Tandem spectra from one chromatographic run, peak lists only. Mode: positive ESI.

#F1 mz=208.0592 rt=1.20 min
mz_array = [162.0556, 190.0509, 208.0584, 163.0567, 191.0519, 148.0401, 134.0600, 144.0449, 163.0906, 98.0618, 161.0565, 135.0239, 148.1127]
intensity_array = [100, 19, 13, 9, 6, 5, 5, 4, 3, 2, 2, 2, 2]

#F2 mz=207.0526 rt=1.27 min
mz_array = [162.0556, 190.0495, 144.0415, 148.0378, 84.9614, 130.9459, 163.0475, 151.0276, 140.0368, 119.0001, 116.0497, 178.0938, 155.9743, 84.0473, 162.0059, 189.0895, 176.1061, 179.1552, 146.0267]
intensity_array = [100, 25, 16, 12, 5, 5, 5, 4, 4, 4, 4, 4, 3, 3, 3, 3, 3, 2, 2]

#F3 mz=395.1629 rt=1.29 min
mz_array = [263.0817, 245.0702, 207.0529, 281.0877, 149.0121, 303.1079, 344.1353, 264.0814, 153.0177, 246.0856, 330.0223, 164.0613, 202.9806, 393.2219, 187.0268, 322.1099, 128.0701, 131.0031, 255.0338, 301.0856, 301.9377, 379.1654, 165.0710, 186.0247, 267.0651, 347.1869, 376.0431, 377.9591, 237.0016, 263.0510, 350.1306, 376.9870, 393.1217, 393.1753, 177.9966, 175.0503]
intensity_array = [100, 23, 23, 19, 19, 19, 7, 7, 7, 6, 6, 6, 5, 5, 5, 5, 5, 5, 5, 5, 5, 5, 5, 5, 5, 5, 5, 5, 4, 4, 4, 4, 4, 4, 4, 4]

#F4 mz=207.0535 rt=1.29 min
mz_array = [162.0535, 190.0529, 144.0430, 148.0409, 160.0435, 163.0548, 120.0458, 178.0563, 162.0970, 135.0216, 191.0553]
intensity_array = [100, 26, 16, 10, 7, 7, 6, 6, 6, 5, 5]

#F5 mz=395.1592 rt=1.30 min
mz_array = [263.0772, 281.1089, 189.0439, 303.1115, 207.0546, 393.1700, 175.1510, 99.9838, 130.0864, 260.0381, 376.1349, 318.1642, 193.0382, 239.1764, 273.9692, 325.3705, 249.0870, 364.8281, 265.1074, 359.0387, 379.1618, 245.0776, 282.0620, 352.0440, 208.0083, 263.2027, 153.0202, 149.0104, 180.0217, 200.0971, 282.8980, 179.1186, 256.0368, 306.0085, 320.1379, 361.1191]
intensity_array = [100, 19, 17, 17, 13, 10, 9, 9, 9, 9, 9, 8, 8, 8, 8, 8, 7, 7, 6, 6, 6, 6, 6, 6, 6, 6, 6, 5, 5, 5, 5, 5, 5, 5, 4, 4]

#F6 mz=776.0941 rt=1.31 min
mz_array = [644.0079, 155.0686, 645.0343, 622.0123, 643.9195, 637.1354, 290.1162, 579.6208, 639.2330, 255.0874, 387.0632, 644.9957, 647.1536, 154.0181, 591.0495, 452.0462, 116.9854, 383.9381, 644.4429, 231.0465, 239.1190, 324.8234, 248.0922, 447.0211, 644.1205, 680.0632, 358.9096, 476.8029, 481.4666, 508.8267, 751.0019, 362.1727, 599.0629, 641.0317, 570.8050, 617.8776]
intensity_array = [100, 26, 15, 9, 9, 9, 8, 8, 8, 8, 8, 7, 7, 7, 7, 6, 6, 6, 6, 6, 6, 6, 5, 5, 5, 5, 5, 5, 5, 5, 5, 5, 5, 5, 5, 5]

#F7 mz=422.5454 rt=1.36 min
mz_array = [420.1947, 159.9804, 364.9067, 391.3455, 375.2177, 377.0114, 228.0682, 257.0843, 376.9673, 396.9837, 130.0671, 367.9938, 383.8457, 156.0412, 393.9715, 219.0553, 210.0779, 318.0854, 341.9639, 387.9084, 87.0424, 144.0845, 257.9257, 342.0226, 277.0671, 167.0191, 309.9601, 420.0451, 376.4468, 304.0406]
intensity_array = [100, 94, 94, 94, 86, 80, 74, 74, 74, 71, 69, 69, 69, 66, 66, 63, 60, 60, 60, 60, 57, 57, 57, 57, 54, 51, 51, 51, 49, 46]

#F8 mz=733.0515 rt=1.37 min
mz_array = [622.0280, 377.0164, 644.0129, 130.9998, 149.0121, 377.7631, 645.0192, 594.0695, 283.0772, 423.0479, 439.9428, 615.8826, 167.0274, 363.1322, 415.9645, 674.1749, 254.9270, 376.7157, 421.9540, 115.0345, 167.9427, 650.0222, 413.9586, 335.0405, 396.0166, 545.8622, 446.8790, 375.0606, 380.0681, 488.1705, 575.5453, 602.0282, 726.0010, 393.9663, 601.9059, 505.0731]
intensity_array = [100, 97, 74, 63, 40, 32, 32, 30, 27, 27, 26, 26, 25, 25, 24, 24, 23, 23, 21, 21, 21, 21, 20, 19, 19, 18, 17, 16, 16, 16, 16, 16, 16, 15, 15, 15]

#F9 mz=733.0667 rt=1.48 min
mz_array = [622.0356, 149.0121, 377.0269, 376.7426, 644.0011, 344.9281, 363.9160, 596.0516, 623.0381, 430.0160, 130.9831, 131.9544, 167.0164, 169.0172, 297.1129, 582.0190, 602.0338, 131.0013, 283.0185, 433.2939, 434.0749, 561.9965, 376.7084, 639.8136, 81.0333, 212.9152, 385.8552, 677.9908, 386.0134, 428.8293, 583.9245, 380.2230, 678.6317, 518.0146, 539.9977, 697.9748]
intensity_array = [100, 76, 41, 38, 31, 25, 24, 22, 22, 21, 20, 20, 20, 20, 19, 19, 19, 18, 18, 18, 18, 18, 17, 17, 17, 17, 17, 17, 16, 16, 15, 15, 15, 14, 14, 14]

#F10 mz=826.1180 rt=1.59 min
mz_array = [622.0257, 188.0714, 203.1192, 205.0949, 623.0316, 650.0412, 758.1654, 620.9406, 393.9236, 555.1608, 246.9898, 396.9248, 146.0606, 677.3391, 143.0745, 392.9523, 475.9887, 539.0491, 665.8609, 174.0924, 434.9944, 207.0967, 269.9364, 536.9607, 619.8576, 685.0071, 381.1772, 534.5683, 632.3023, 644.0103, 248.9106, 534.1141, 209.0896, 248.9734, 447.4854, 678.7260]
intensity_array = [100, 47, 22, 15, 12, 10, 10, 9, 9, 9, 8, 8, 8, 7, 7, 7, 7, 7, 7, 6, 6, 6, 6, 6, 6, 6, 6, 6, 6, 6, 5, 5, 5, 5, 5, 5]

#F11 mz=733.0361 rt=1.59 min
mz_array = [622.0278, 644.0089, 149.0152, 378.0317, 377.0133, 335.9641, 329.0752, 338.9967, 311.1248, 562.0110, 689.0274, 115.1308, 457.9904, 610.0173, 231.0595, 312.0468, 490.8535, 358.0234, 386.0251, 104.9840, 316.9834, 331.9680, 414.9593, 492.9741, 208.9979, 434.0736, 557.9131, 313.1432, 559.0099, 610.8842, 626.0452, 244.1039, 621.9765, 730.7403]
intensity_array = [100, 66, 57, 49, 39, 23, 22, 21, 18, 18, 18, 17, 17, 17, 16, 16, 16, 15, 14, 14, 14, 14, 14, 14, 13, 12, 12, 11, 11, 11, 11, 10, 10, 10]

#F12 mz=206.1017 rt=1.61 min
mz_array = [188.0704, 146.0598, 159.0905, 118.0638, 189.0748, 144.0805, 170.0602, 132.0776, 142.0631, 115.0520, 130.0638, 143.0699, 188.0078, 117.0555, 147.0589, 178.0815, 119.9005]
intensity_array = [100, 57, 14, 13, 12, 7, 6, 5, 5, 4, 3, 3, 3, 2, 2, 2, 2]

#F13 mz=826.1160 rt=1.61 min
mz_array = [622.0289, 623.0303, 205.0979, 540.0011, 188.0718, 203.1150, 624.0404, 206.0950, 488.5048, 440.4922, 174.0924, 622.9333, 398.2201, 447.1189, 132.0843, 245.9379, 626.5695, 623.9921, 779.4794, 254.8725, 123.9971, 522.9564, 175.0939, 227.0324, 574.7965, 714.5725, 187.0953, 373.8568, 412.4419, 458.9753, 780.7178, 146.0604, 225.0182, 442.0038, 458.8679, 590.9858]
intensity_array = [100, 39, 29, 17, 15, 13, 11, 10, 9, 8, 8, 7, 7, 7, 6, 6, 6, 6, 6, 6, 6, 6, 5, 5, 5, 5, 5, 5, 5, 5, 5, 5, 5, 5, 5, 5]

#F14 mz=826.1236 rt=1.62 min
mz_array = [622.0270, 205.0974, 188.0731, 189.0726, 644.0084, 539.9957, 159.0909, 607.9623, 477.9829, 558.0222, 453.0817, 668.9816, 816.4699, 642.5880, 413.9816, 644.3849, 434.9308, 478.9855, 513.2014, 576.4952, 254.9267, 331.9581, 467.4709, 209.0213, 641.5798, 470.5036, 628.5543, 243.0406, 509.9089, 577.4540, 346.9280, 603.4560, 641.1098, 682.5087, 187.9367, 251.9353]
intensity_array = [100, 36, 34, 17, 15, 13, 11, 11, 10, 10, 8, 8, 8, 7, 7, 7, 7, 7, 7, 7, 7, 7, 7, 6, 6, 6, 6, 6, 6, 6, 6, 6, 6, 6, 5, 5]

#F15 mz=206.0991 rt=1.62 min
mz_array = [188.0696, 146.0596, 189.0755, 118.0643, 144.0812, 159.0925, 115.0530, 170.0603, 188.0393, 160.0844, 130.0604, 132.0755, 147.0618, 142.0642, 143.0752, 125.0928]
intensity_array = [100, 56, 18, 15, 11, 10, 7, 7, 5, 5, 4, 4, 4, 3, 3, 2]

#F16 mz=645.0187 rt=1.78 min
mz_array = [645.0114, 290.0839, 292.0835, 85.0256, 558.5308, 121.0842, 379.1438, 236.0214, 510.9871, 599.2792, 619.2551, 169.1004, 263.0078, 276.1140, 305.0655, 308.9405, 391.0815, 543.0295, 642.2237, 487.5047, 491.3790, 410.9683, 477.4257, 392.0239, 474.5312, 394.9200, 417.0811, 379.9950, 463.1523, 390.0977, 425.8361, 539.9844, 541.9929, 574.3543, 642.2848, 643.2171]
intensity_array = [100, 72, 72, 64, 57, 56, 56, 48, 46, 43, 41, 39, 39, 39, 39, 39, 38, 38, 38, 36, 36, 34, 34, 33, 33, 31, 31, 30, 30, 28, 28, 28, 28, 28, 28, 28]

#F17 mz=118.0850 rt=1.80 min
mz_array = [118.0858, 102.0176, 103.9583]
intensity_array = [100, 7, 5]

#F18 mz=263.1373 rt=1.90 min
mz_array = [261.1308, 263.1391, 215.1212, 111.0431, 127.0832, 87.0986, 86.0947, 216.1067, 136.0493, 218.0805, 198.0920, 103.0393, 169.0161, 211.1304, 244.9412, 192.1566, 260.0171]
intensity_array = [100, 45, 4, 4, 4, 4, 3, 3, 3, 3, 3, 2, 2, 2, 2, 2, 2]

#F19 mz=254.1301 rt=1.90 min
mz_array = [239.1500, 133.0851, 89.0593, 103.0375, 235.1219, 87.0424, 131.0658, 207.1245, 121.0826, 208.1297, 191.0820, 111.0496, 105.0683, 225.1648, 157.8591, 244.0621, 162.9025, 172.9903, 189.0767, 77.0612, 177.1134, 209.1045, 107.0747, 139.0565, 151.0846, 239.1139, 162.0866, 187.0462, 132.0626, 158.1155, 219.1226, 126.0536, 196.1220, 195.0710, 227.1762, 108.0762]
intensity_array = [100, 75, 33, 24, 21, 16, 14, 13, 9, 9, 8, 8, 7, 6, 6, 6, 6, 6, 6, 5, 5, 5, 5, 5, 5, 5, 5, 5, 5, 5, 5, 4, 4, 4, 4, 4]

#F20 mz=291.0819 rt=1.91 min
mz_array = [291.0811, 289.0893, 275.1249, 221.0698, 203.0685, 232.0117, 247.0363, 163.0779, 249.0325, 84.0789, 267.8969, 278.9145, 152.0678, 179.0111, 172.1201, 216.0950, 260.1588, 201.1226, 143.1140, 231.0325, 246.0804, 120.0444, 136.0995, 141.0576, 151.0646, 158.0596, 183.1063, 198.1114, 219.0660, 232.0784, 289.1671, 135.0903, 164.9838, 168.1011, 247.0741, 146.0901]
intensity_array = [100, 66, 10, 10, 7, 7, 7, 7, 7, 5, 5, 5, 5, 5, 5, 5, 5, 5, 4, 4, 4, 4, 4, 4, 4, 4, 4, 4, 4, 4, 4, 4, 4, 4, 4, 3]

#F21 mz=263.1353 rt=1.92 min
mz_array = [261.1317, 263.1382, 232.9291, 220.9131, 218.0715, 134.0639]
intensity_array = [100, 35, 3, 2, 2, 2]

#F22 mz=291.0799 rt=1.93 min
mz_array = [291.0831, 289.0938, 211.0866, 173.1344, 195.0563, 164.1077, 265.1020, 150.0188, 131.0485, 284.1302, 117.0518, 289.1625, 124.9924, 233.0660, 84.0782, 155.0884, 136.0728, 224.0290, 283.1098, 142.9996, 151.0225, 160.9734, 273.0981, 171.1182, 205.0188, 239.0270, 159.0736, 160.0727, 179.0820, 182.0735, 183.0811, 200.0925, 231.0897, 179.0000, 115.9547, 221.0640]
intensity_array = [100, 60, 16, 16, 15, 14, 12, 12, 11, 11, 11, 11, 11, 10, 10, 10, 9, 9, 9, 9, 9, 9, 9, 9, 8, 8, 8, 8, 8, 8, 8, 8, 8, 7, 7, 6]

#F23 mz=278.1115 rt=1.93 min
mz_array = [276.1130, 278.1149, 116.0743, 193.0724, 256.1578, 247.9554, 134.0614, 188.0881, 207.0999, 120.0472, 262.1193, 268.8932, 181.0456, 185.0695, 203.0387, 215.1124, 231.1125, 215.0779, 260.1017, 136.0632, 148.1135, 149.0703, 197.1311, 204.9900, 218.1095, 183.2222, 217.1073, 190.1307, 113.0104, 130.0173, 186.1123, 259.1130, 164.0820, 249.0703, 204.8455]
intensity_array = [100, 35, 17, 12, 12, 12, 11, 10, 10, 9, 9, 9, 9, 9, 9, 9, 9, 9, 9, 8, 8, 8, 8, 8, 8, 8, 8, 7, 7, 7, 7, 7, 7, 6, 5]

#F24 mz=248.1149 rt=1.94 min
mz_array = [248.1135, 215.0808, 217.0934, 202.0723, 214.0756, 216.0864, 230.0908, 232.0949, 167.0422, 231.1196, 230.0437, 206.1247, 213.1505, 112.0703, 175.1338, 144.0821, 170.0751, 115.0526, 84.0756, 201.0497, 229.0583, 148.0503, 178.0902, 195.0519, 165.0706, 186.0709, 190.1059, 229.0264, 172.0730, 180.0888, 218.0988, 158.0975, 233.0960, 203.0688, 189.0976, 163.1107]
intensity_array = [100, 11, 9, 7, 7, 7, 7, 6, 5, 4, 4, 4, 4, 4, 4, 4, 4, 4, 3, 3, 3, 3, 3, 3, 3, 3, 3, 3, 2, 2, 2, 2, 2, 2, 2, 2]

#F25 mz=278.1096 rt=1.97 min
mz_array = [276.1148, 212.0056, 246.0989, 116.0692, 231.9354, 161.0602, 166.9896, 126.0264, 188.0737, 228.1336, 186.0567, 259.9672, 131.0030, 217.0904, 165.0762, 232.0644, 246.9868, 86.0970, 153.0913, 174.9680, 198.1637, 195.1231, 226.1169, 251.0414, 261.0789, 178.9744, 200.0598, 204.1225, 243.0858, 162.0790, 216.0065, 224.1169, 216.0826, 251.0731, 89.0592, 174.0689]
intensity_array = [100, 37, 27, 26, 26, 26, 24, 23, 22, 22, 20, 20, 20, 20, 19, 19, 19, 18, 18, 18, 18, 16, 16, 16, 16, 16, 16, 16, 16, 15, 15, 15, 14, 14, 13, 13]

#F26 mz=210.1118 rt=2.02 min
mz_array = [210.1144, 96.0404, 150.0576, 117.0724, 177.0839, 163.0879, 197.0637, 193.1020, 110.0664, 112.0272, 197.9308, 112.0853, 192.1250, 197.0383, 86.0950, 196.0556, 147.1130, 181.0318, 189.0745, 152.0754, 191.1435]
intensity_array = [100, 14, 11, 11, 9, 8, 8, 8, 8, 8, 7, 7, 6, 6, 6, 6, 6, 5, 5, 5, 5]

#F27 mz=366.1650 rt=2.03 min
mz_array = [366.1646, 169.0649, 200.0870, 224.1175, 350.2058, 142.0492, 148.0751, 203.9984, 236.0637, 237.0157, 256.0636, 130.0846, 87.0421, 114.0554, 180.0379, 306.1411, 192.0493, 319.1133, 321.1171, 364.1183, 136.0802, 150.0898, 114.0891, 245.1429, 164.0869, 195.0661, 202.1064, 275.0710, 318.1287, 174.0882, 212.0805, 346.1890, 364.2113, 215.1113, 279.1000, 289.1552]
intensity_array = [100, 38, 38, 35, 31, 27, 27, 27, 26, 26, 24, 23, 22, 21, 21, 21, 19, 19, 19, 19, 18, 18, 17, 17, 17, 17, 17, 16, 16, 15, 15, 15, 15, 15, 15, 15]

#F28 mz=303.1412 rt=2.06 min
mz_array = [303.1400, 247.0434, 197.0446, 183.1043, 167.0257, 259.1000, 141.0672, 199.0552, 263.9104, 200.1110, 261.0932, 158.1168, 214.1103, 300.1445, 257.1123, 130.1147, 286.0754, 301.1724, 151.0857, 179.1080, 212.9855, 146.0580, 176.1209, 298.8141, 199.0774, 227.1706, 230.1604, 278.9691, 200.1711, 158.1564, 190.0735, 129.0909, 204.0949, 229.0668, 103.0778, 284.1589]
intensity_array = [100, 12, 11, 10, 10, 10, 9, 9, 9, 9, 9, 9, 8, 8, 8, 7, 7, 7, 7, 7, 7, 7, 7, 7, 6, 6, 6, 6, 6, 6, 6, 6, 6, 5, 5, 4]

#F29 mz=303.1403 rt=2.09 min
mz_array = [303.1416, 129.1019, 301.1356, 158.1133, 258.1304, 277.8896, 84.1030, 174.0917, 269.1153, 211.0877, 292.1087, 84.0809, 210.0910, 185.0866, 84.0040, 206.9805, 229.0758, 282.0345, 251.9401, 162.0921, 296.1394, 173.1294, 199.0763, 208.9665, 119.0898, 189.1178, 197.0695, 238.1525, 245.1242, 118.0516, 140.0904, 285.1255, 190.0871, 281.1370, 284.1689, 133.0361]
intensity_array = [100, 17, 11, 11, 9, 9, 9, 9, 9, 8, 8, 7, 7, 7, 7, 7, 7, 7, 6, 6, 6, 6, 6, 6, 6, 6, 6, 6, 6, 5, 5, 5, 5, 5, 5, 5]

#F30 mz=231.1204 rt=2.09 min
mz_array = [231.1188, 219.0669, 158.0552, 188.0676, 86.0900, 133.0616, 143.0483, 217.0682, 127.0086, 133.0192, 134.0812, 168.0749, 168.0953, 187.0918, 201.0105, 212.0393, 229.1530, 158.0298]
intensity_array = [100, 13, 11, 10, 10, 10, 9, 9, 8, 8, 8, 8, 8, 8, 7, 6, 6, 5]

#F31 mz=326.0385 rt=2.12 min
mz_array = [326.0391, 308.0250, 246.0441, 279.9984, 232.0281, 261.0310, 295.0231, 279.0244, 260.0196, 233.0364, 264.0025, 262.0360, 251.9988, 234.0444, 281.0062, 263.0063, 213.1246, 324.1828, 324.1380, 310.0144, 161.0070, 265.0081, 282.0314, 217.0178, 94.0764, 218.9828, 163.0189, 282.1762, 252.9842, 275.9999, 156.0551, 142.0842, 229.0147, 245.0388, 293.1360, 163.0687]
intensity_array = [100, 29, 26, 24, 15, 15, 15, 14, 14, 14, 11, 9, 8, 7, 6, 5, 5, 5, 5, 4, 4, 4, 4, 4, 4, 4, 4, 4, 3, 3, 3, 3, 3, 3, 3, 3]

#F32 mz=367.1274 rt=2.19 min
mz_array = [321.1207, 277.0945, 233.0695, 322.1313, 207.0579, 278.0985, 252.0863, 365.1201, 189.0466, 251.0773, 348.1928, 163.0311, 289.1051, 203.0645, 284.0852, 349.1769, 365.1745, 161.0641, 343.9531, 190.0873, 348.1589, 195.0885, 168.9176, 221.0658, 161.1305, 128.9825, 150.0229, 249.1544, 351.1204, 323.1162, 335.1064, 351.9540, 86.0964, 168.0688, 210.1146, 224.1214]
intensity_array = [100, 24, 16, 12, 12, 8, 7, 7, 6, 6, 6, 6, 5, 5, 5, 5, 4, 4, 4, 4, 4, 4, 4, 3, 3, 3, 3, 3, 3, 3, 3, 3, 3, 3, 3, 3]

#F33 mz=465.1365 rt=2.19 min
mz_array = [465.1382, 178.1071, 447.1469, 463.1871, 383.9959, 215.1030, 239.0402, 247.0559, 238.0185, 287.1489, 197.1300, 184.8606, 142.0865, 273.1342, 333.1043, 426.0424, 315.0913, 123.0434, 232.0404, 285.1385, 441.0479, 244.0918, 165.0437, 397.8494, 201.0030, 203.0523, 227.0863, 286.2471, 292.9590, 305.1266, 311.1986, 360.0978, 389.0580, 404.0526, 188.9884, 251.0795]
intensity_array = [100, 16, 16, 16, 13, 13, 13, 13, 12, 12, 11, 11, 11, 10, 10, 10, 10, 9, 9, 9, 9, 9, 8, 8, 8, 8, 8, 8, 8, 8, 8, 8, 8, 8, 8, 8]

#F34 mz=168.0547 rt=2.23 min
mz_array = [168.0549, 148.0567, 139.0507, 126.0410, 125.9867, 84.9595, 161.0123, 163.0301, 100.0280, 84.0798, 122.0440, 124.0933, 91.0216, 131.9980, 113.0366, 127.0080, 134.0175, 117.0378, 146.0304, 102.9717, 145.0218, 125.0047, 144.9975, 149.0558, 114.9706]
intensity_array = [100, 14, 11, 8, 5, 3, 3, 3, 2, 2, 2, 2, 2, 2, 2, 2, 2, 2, 2, 2, 2, 2, 2, 1, 1]

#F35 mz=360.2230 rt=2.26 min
mz_array = [87.0429, 219.1241, 307.1828, 86.0957, 133.0849, 360.2184, 116.0713, 175.0934, 341.2230, 131.0724, 89.0597, 118.0881, 215.1366, 358.1334, 213.0523, 245.1326, 327.1136, 111.0893, 295.0246, 358.1943, 201.1096, 324.1987, 184.9911, 243.1264, 342.2260, 197.1295, 201.1947, 210.0960, 237.1263, 247.9344, 272.1270, 281.0818, 308.1884, 83.0636, 95.0593, 187.1067]
intensity_array = [100, 57, 48, 28, 27, 26, 24, 17, 17, 16, 16, 15, 15, 15, 12, 12, 12, 11, 11, 11, 10, 10, 10, 10, 10, 9, 9, 9, 9, 9, 9, 9, 9, 9, 9, 9]

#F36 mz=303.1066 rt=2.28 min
mz_array = [303.1036, 301.1789, 86.0933, 166.0792, 199.1797, 240.8977, 199.0897, 204.0344, 287.1245, 86.0329, 229.0726, 186.1320, 256.1447, 212.8674, 296.1343, 193.0528, 211.1339, 166.1208, 228.1150, 211.0630, 158.0284, 187.0969, 213.1198, 219.1534, 240.0399, 260.1183, 215.1355, 260.0912, 277.0986, 116.0677, 130.0637, 190.1277, 211.0271, 238.0793, 239.0205, 119.0586]
intensity_array = [100, 26, 15, 11, 11, 10, 10, 9, 9, 9, 9, 8, 8, 8, 8, 8, 8, 7, 7, 7, 7, 7, 7, 7, 7, 7, 7, 7, 7, 6, 6, 6, 6, 6, 6, 6]

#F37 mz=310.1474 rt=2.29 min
mz_array = [310.1463, 146.0266, 100.0221, 158.0953, 105.0002, 148.0734, 173.1062, 95.0450, 171.1169, 84.0464, 222.0099, 279.1314, 196.9915, 205.1057, 205.9859, 207.1099, 163.1292, 217.0820, 248.0916, 308.1125, 137.9615, 244.1224, 103.0433, 200.0540, 294.0951, 161.0979, 235.1194, 156.0746, 242.0912, 264.2087, 178.0369, 229.1393, 248.1368, 122.1007, 138.0501, 163.0855]
intensity_array = [100, 41, 11, 7, 6, 6, 6, 5, 5, 5, 5, 5, 5, 5, 5, 5, 5, 5, 5, 5, 4, 4, 4, 4, 4, 4, 4, 4, 4, 4, 4, 4, 4, 4, 4, 4]

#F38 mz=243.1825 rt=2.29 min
mz_array = [243.1859, 102.0905, 229.1090, 84.0801, 86.0968, 131.0906, 202.1038, 193.1408, 85.0658, 208.0537, 140.0546, 233.1243, 130.0846, 225.0717, 173.0574, 198.0817, 216.9963, 203.0715, 123.1130, 151.0050, 181.0856, 225.1249, 197.0737, 194.0823, 81.0686, 154.1279, 162.0889, 179.0632, 226.0833, 167.0797, 130.0613, 149.1048, 184.0833, 215.0804, 215.1470, 87.0923]
intensity_array = [100, 24, 23, 21, 20, 18, 18, 16, 16, 15, 15, 15, 11, 11, 10, 10, 10, 9, 9, 9, 9, 9, 9, 8, 8, 8, 8, 8, 8, 8, 8, 8, 8, 8, 8, 7]

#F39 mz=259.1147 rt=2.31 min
mz_array = [259.1154, 229.0517, 128.0216, 153.0492, 241.1138, 240.1508, 85.0856, 86.0610, 184.9892, 173.0828, 181.0787, 212.1150, 239.0781, 241.9630, 131.9491, 215.0844, 185.0901, 130.0660, 223.0390, 243.1931, 215.0467, 247.1553, 130.9999, 186.1259, 167.0210]
intensity_array = [100, 7, 7, 7, 6, 6, 6, 6, 6, 5, 5, 5, 5, 5, 5, 5, 4, 4, 4, 4, 4, 4, 3, 3, 3]

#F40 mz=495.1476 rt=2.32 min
mz_array = [495.1507, 375.2063, 477.1633, 89.0600, 372.1134, 443.0509, 354.1556, 228.1068, 231.1037, 337.1618, 139.0509, 412.1588, 432.1731, 433.0473, 123.0434, 143.1227, 289.0135, 375.0558, 457.9901, 483.2854, 229.0536, 280.9262, 322.6939, 167.0717, 199.9995, 215.0910, 228.9756, 297.1439, 317.1520, 416.1694, 283.0793, 301.1255, 312.1161, 313.0879, 409.1051, 481.2126]
intensity_array = [100, 14, 6, 5, 5, 4, 4, 4, 4, 4, 4, 4, 4, 4, 4, 4, 4, 3, 3, 3, 3, 3, 3, 3, 3, 3, 3, 3, 3, 3, 3, 3, 3, 3, 3, 3]

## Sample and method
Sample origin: Homo sapiens
Mass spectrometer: maXis
Study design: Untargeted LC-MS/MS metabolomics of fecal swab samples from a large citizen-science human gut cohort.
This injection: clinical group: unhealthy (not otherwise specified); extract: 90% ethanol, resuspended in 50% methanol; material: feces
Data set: AmericanGut3K dataset
Tags: Fecal
Accession: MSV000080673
